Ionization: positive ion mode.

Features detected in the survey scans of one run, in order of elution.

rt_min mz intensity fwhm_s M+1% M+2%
3.84 379.112 8.7e1 4 - -
3.87 111.027 4.9e1 4 - -
3.87 119.052 1.0e1 4 - -
3.88 112.022 1.7e1 4 - -
3.92 158.009 2.4e1 5 - -
3.92 130.006 5.3e0 8 - -
3.92 209.155 8.2e1 4 - -
3.92 1246.267 2.3e1 3 - -
3.94 626.162 1.7e1 5 - -
3.97 758.217 1.0e1 3 - -
3.97 142.971 9.1e0 3 - -
3.98 101.044 6.9e0 3 - -
3.99 113.967 3.0e1 6 - -
3.99 112.011 1.8e1 6 - -
3.99 112.959 6.5e0 3 - -
4.00 111.024 5.1e1 17 - -
4.01 102.012 1.5e1 6 - -
4.03 130.015 1.1e1 5 - -
4.03 114.973 7.1e0 6 - -
4.03 130.966 6.5e1 4 - -
4.03 158.004 3.2e1 4 - -
4.06 564.629 3.1e1 4 - -
4.08 926.229 7.5e1 3 - -
4.09 1069.095 3.7e1 5 - -
4.10 611.168 8.9e1 5 - -
4.10 434.006 6.9e1 3 - -
4.10 422.074 1.1e1 5 - -
4.11 110.018 1.7e1 6 - -
4.12 447.105 2.7e1 5 - -
4.15 130.972 5.5e1 4 - -
4.16 567.433 1.5e1 4 - -
4.17 157.997 2.2e1 5 - -
4.18 100.512 1.5e1 3 - -
4.19 171.990 1.3e1 5 - -
4.19 113.965 2.7e1 4 - -
4.20 563.217 6.7e1 4 - -
4.20 611.153 3.9e1 5 - -
4.20 112.019 2.0e1 5 - -
4.23 634.235 4.4e1 2 - -
4.23 210.951 7.4e0 5 - -
